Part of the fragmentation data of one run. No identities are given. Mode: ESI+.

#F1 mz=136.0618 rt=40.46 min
mz,intensity
56.899,1
91.055,1
93.071,2
136.062,100

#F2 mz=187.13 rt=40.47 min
mz,intensity
83.086,7
88.022,71
121.008,6
130.939,3
139.019,3
142.069,3
145.009,3
163.019,100
164.022,17
181.029,85
182.033,15
187.127,72

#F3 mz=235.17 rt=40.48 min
mz,intensity
57.071,3
80.115,2
89.061,2
98.922,2
112.074,25
113.077,3
117.900,2
128.954,24
144.994,89
145.997,11
146.989,11
179.108,4
235.170,100

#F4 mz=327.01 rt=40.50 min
mz,intensity
54.898,2
61.050,2
98.985,100
174.993,39
251.001,11

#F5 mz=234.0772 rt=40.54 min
mz,intensity
112.074,31
128.954,23
144.993,100
145.121,2
149.060,3
156.823,2
205.123,4
234.078,68

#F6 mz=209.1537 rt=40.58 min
mz,intensity
71.050,6
95.086,9
104.059,5
107.087,10
111.081,7
115.921,5
119.086,7
123.081,7
128.954,13
133.101,9
137.097,6
139.123,6
149.133,22
151.112,13
163.149,9
173.133,13
191.144,34
209.154,100

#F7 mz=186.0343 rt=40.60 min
mz,intensity
83.086,3
88.023,16
121.009,4
139.019,4
145.008,3
163.019,100
164.023,3
181.029,97
182.032,3
186.035,4

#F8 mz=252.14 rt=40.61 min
mz,intensity
59.050,5
60.981,2
62.983,4
98.985,100
104.108,29
111.951,3
174.993,6
237.111,3

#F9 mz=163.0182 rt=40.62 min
mz,intensity
73.897,4
105.034,100
106.933,4
107.050,8
121.009,7
135.080,6
139.019,23
163.019,89

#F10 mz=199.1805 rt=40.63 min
mz,intensity
55.055,4
57.071,2
67.055,3
69.071,50
71.050,7
74.097,100
81.071,2
83.087,2
95.061,3
95.087,2
99.081,2
100.077,24
111.118,59
199.182,66

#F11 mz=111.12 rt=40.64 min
mz,intensity
53.003,4
55.055,27
69.071,100
70.066,20
83.061,5
93.071,3
95.061,7

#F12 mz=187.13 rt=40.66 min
mz,intensity
83.087,16
88.022,91
89.026,2
105.049,3
121.008,2
130.939,2
142.069,4
163.019,47
164.022,4
181.029,47
182.033,7
187.127,100

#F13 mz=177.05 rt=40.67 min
mz,intensity
88.022,21
98.985,8
149.024,100
150.028,4

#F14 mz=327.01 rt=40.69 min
mz,intensity
98.985,100
174.993,45
251.000,17

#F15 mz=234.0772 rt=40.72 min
mz,intensity
56.918,4
112.074,14
128.954,100
144.994,44
158.907,4
205.123,6
234.078,47

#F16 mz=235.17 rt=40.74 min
mz,intensity
51.081,2
112.074,3
113.061,3
128.954,98
144.994,20
157.861,3
235.169,100

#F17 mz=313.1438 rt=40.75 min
mz,intensity
91.055,100
149.024,42
231.105,3

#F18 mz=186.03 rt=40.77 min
mz,intensity
83.087,6
88.022,29
139.018,6
163.019,100
164.022,3
181.029,100

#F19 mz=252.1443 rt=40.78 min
mz,intensity
59.050,4
62.983,12
65.059,3
92.900,3
98.985,67
104.108,37
132.102,4
203.815,4
252.145,100

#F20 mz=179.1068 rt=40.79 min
mz,intensity
56.941,4
57.035,42
83.119,4
88.023,22
109.148,5
151.076,23
164.070,5
174.986,9
179.107,100

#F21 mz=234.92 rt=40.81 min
mz,intensity
112.074,8
128.954,100
144.994,33
179.107,4

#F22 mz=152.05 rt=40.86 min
mz,intensity
54.004,1
58.066,15
59.074,22
107.086,1
152.048,100

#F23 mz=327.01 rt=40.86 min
mz,intensity
56.900,2
98.985,100
144.180,2
174.070,3
174.993,41
175.901,2
251.001,13
251.211,3
265.177,3
296.733,3
313.748,2

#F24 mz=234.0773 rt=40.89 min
mz,intensity
57.071,4
66.088,3
88.023,7
112.074,14
128.954,100
144.994,41
234.078,27

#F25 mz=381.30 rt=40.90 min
mz,intensity
80.091,3
128.954,16
338.152,4
340.880,5
381.299,100

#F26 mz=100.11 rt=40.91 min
mz,intensity
55.055,18
58.030,3
59.061,100
60.045,2
69.035,3
72.082,4
83.086,38
100.113,17

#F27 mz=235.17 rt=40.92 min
mz,intensity
112.074,3
128.954,100
144.993,9
173.084,2
212.830,2
235.170,79

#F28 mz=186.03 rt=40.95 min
mz,intensity
72.989,2
83.086,6
88.022,59
127.897,2
130.939,5
145.009,3
163.019,100
181.029,98

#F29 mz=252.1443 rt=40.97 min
mz,intensity
55.050,4
59.050,15
62.983,10
69.035,4
81.071,4
83.009,4
98.985,88
103.850,4
104.108,36
196.072,5
212.833,5
230.272,5
237.911,5
252.145,100

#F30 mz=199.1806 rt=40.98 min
mz,intensity
69.071,22
74.097,100
83.086,2
95.061,2
100.077,34
111.118,25
175.986,3
199.181,72

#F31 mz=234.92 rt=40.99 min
mz,intensity
112.074,9
128.954,100
144.994,20

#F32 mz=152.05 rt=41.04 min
mz,intensity
58.066,17
59.074,21
76.051,1
93.955,1
152.048,100

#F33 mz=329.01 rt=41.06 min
mz,intensity
98.985,100
155.165,2
174.993,32
176.989,12
251.000,5
252.998,10
281.163,3
304.259,3

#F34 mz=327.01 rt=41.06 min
mz,intensity
94.112,3
98.985,100
140.954,3
174.993,57
235.000,3
251.001,19

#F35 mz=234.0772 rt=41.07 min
mz,intensity
54.063,3
112.074,7
128.954,100
144.994,44
168.088,4
234.078,28

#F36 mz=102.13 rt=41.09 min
mz,intensity
56.051,1
58.066,6
59.062,59
60.045,2
60.059,1
60.065,2
74.061,9
74.065,1
74.098,15
97.009,2
102.129,100

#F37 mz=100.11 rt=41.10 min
mz,intensity
55.055,11
59.062,100
60.046,5
83.086,22
100.113,11

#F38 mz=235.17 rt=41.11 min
mz,intensity
57.071,2
88.022,2
128.954,100
144.993,8
235.170,86

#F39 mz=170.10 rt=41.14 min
mz,intensity
72.045,30
83.087,5
89.072,71
128.954,4
170.097,100

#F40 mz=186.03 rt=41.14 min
mz,intensity
80.976,4
83.087,9
88.022,100
96.972,3
104.110,3
109.102,4
130.939,5
163.019,59
181.030,71

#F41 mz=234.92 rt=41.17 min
mz,intensity
112.074,8
128.954,100
144.994,28
179.107,2

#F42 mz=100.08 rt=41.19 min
mz,intensity
55.055,12
59.061,100
60.045,3
83.086,27
100.076,99

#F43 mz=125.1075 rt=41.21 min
mz,intensity
83.061,3
89.942,2
111.021,18
125.108,100

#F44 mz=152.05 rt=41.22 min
mz,intensity
58.066,11
59.074,21
134.060,3
146.892,2
152.048,100

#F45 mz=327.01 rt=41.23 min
mz,intensity
91.926,3
98.985,100
174.993,54
251.000,17

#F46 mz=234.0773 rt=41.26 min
mz,intensity
88.023,4
112.074,19
128.954,100
144.994,56
234.077,44

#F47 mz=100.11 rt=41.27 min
mz,intensity
55.055,8
59.062,100
60.046,6
83.086,19
100.113,7

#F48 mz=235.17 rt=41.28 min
mz,intensity
97.103,3
112.074,3
128.954,100
144.993,12
145.998,3
179.108,4
193.814,2
235.170,83

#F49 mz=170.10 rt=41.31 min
mz,intensity
72.045,31
83.087,3
89.072,61
170.097,100

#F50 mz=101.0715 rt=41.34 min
mz,intensity
55.055,3
59.062,100
60.045,6
74.061,2
74.097,3
83.087,5
101.072,5

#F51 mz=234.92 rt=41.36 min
mz,intensity
54.893,2
57.071,3
112.074,5
128.954,100
144.994,28

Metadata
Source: Sphingomonas_sp
Acquired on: Q Exactive
Preparation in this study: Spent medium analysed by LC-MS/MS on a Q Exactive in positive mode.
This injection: treatment: bacterial isolate incubation in plant exudates; method: Q Exactive, positive mode, LC-MS/MS; strain: URHD0057; material: spent medium
Data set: Avena isolates exudates uptake
MassIVE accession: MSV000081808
